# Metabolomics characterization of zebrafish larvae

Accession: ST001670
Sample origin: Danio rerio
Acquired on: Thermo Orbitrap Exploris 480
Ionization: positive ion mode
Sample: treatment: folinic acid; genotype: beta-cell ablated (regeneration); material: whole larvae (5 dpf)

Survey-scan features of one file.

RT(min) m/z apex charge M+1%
4.86 777.562 4.9e5 - -
4.86 156.102 9.2e4 - -
4.87 839.541 6.6e5 1 32
4.88 82.053 4.1e5 - -
4.92 310.274 7.5e5 - -
4.92 265.155 3.8e5 - -
4.92 178.107 2.5e5 - -
4.92 295.165 2.5e5 1 22
4.92 89.620 2.4e5 - -
4.92 210.135 1.7e5 - -
4.92 292.264 1.7e5 1 23
4.92 240.109 1.1e5 - -
4.92 89.507 1.1e5 - -
4.92 326.146 9.2e4 - -
4.93 99.055 3.5e5 - -
4.93 83.060 2.3e5 - -
4.93 568.434 2.1e5 - -
4.93 143.081 1.9e5 - -
4.93 588.410 1.8e5 - -
4.93 140.082 1.8e5 - -
4.93 161.092 1.4e5 - -
4.93 149.082 1.2e5 - -
4.93 196.046 9.6e4 - -
4.93 78.176 8.2e4 - -
4.95 311.278 1.6e5 - -
4.96 334.125 1.9e5 - -
4.97 86.840 1.3e5 - -
4.99 166.072 1.9e5 - -
4.99 89.731 1.6e5 - -
4.99 298.096 1.6e5 - -
5.00 326.075 4.4e5 - -
5.00 518.317 1.6e5 - -
5.00 705.528 1.5e5 - -
5.01 304.102 3.4e5 1 12
5.01 340.173 3.1e5 - -
5.01 723.593 2.6e5 - -
5.01 284.121 2.4e5 1 16
5.03 742.539 1.5e5 - -
5.03 583.455 1.5e5 - -
5.03 562.846 1.5e5 - -
5.04 92.286 6.4e5 - -
5.04 755.542 5.9e5 - -
5.04 92.398 3.2e5 - -
5.04 704.523 2.9e5 - -
5.04 872.580 2.7e5 1 52
5.04 718.583 2.1e5 - -
5.04 259.220 1.7e5 - -
5.04 239.248 1.7e5 - -
5.04 540.832 1.5e5 - -
5.04 270.106 1.5e5 - -
5.04 92.284 1.4e5 - -
5.04 888.623 8.7e4 - -
5.04 518.819 8.7e4 - -
5.04 97.844 8.3e4 - -
5.05 110.071 1.3e5 - -
5.05 140.082 8.6e4 - -
5.05 86.079 8.3e4 - -
5.07 101.071 2.8e5 - -
5.09 540.331 1.9e5 - -
5.14 103.087 1.6e5 - -
5.15 300.290 4.5e5 1 21
5.15 282.279 2.8e5 - -
5.15 89.396 1.3e5 - -
5.16 562.343 2.2e5 - -
5.17 137.038 1.2e5 - -
5.18 145.060 2.2e5 - -
5.19 99.055 1.4e5 - -
5.20 82.053 4.3e5 - -
5.21 137.048 3.3e5 - -
5.21 282.103 1.5e5 - -
5.21 272.101 1.2e5 - -
5.23 319.246 8.2e4 - -
5.24 168.033 3.4e5 - -
5.24 584.356 2.5e5 - -
5.24 628.383 2.3e5 - -
5.24 78.287 1.2e5 - -
5.25 273.084 5.7e5 1 13
5.25 282.089 5.3e5 1 8
5.25 138.043 3.1e5 - -
5.25 144.044 1.5e5 - -
5.25 291.094 1.1e5 - -
5.25 281.086 9.4e4 - -
5.26 159.028 7.1e5 1 10
5.27 304.300 1.6e5 - -
5.27 584.859 1.6e5 - -
5.28 145.053 5.7e5 1 18
5.28 202.144 3.7e5 - -
5.28 606.370 2.6e5 2 61
5.28 182.048 2.2e5 - -
5.29 137.053 1.4e5 - -
5.29 432.138 9.3e4 - -
5.31 310.078 1.0e5 - -
5.33 137.039 1.2e5 - -
5.33 501.358 8.5e4 - -
5.35 237.075 6.2e5 - -
5.35 236.094 3.2e5 - -
5.35 316.223 2.1e5 - -
5.35 591.191 1.1e5 - -
5.35 135.102 9.6e4 - -
5.36 236.065 2.5e5 - -
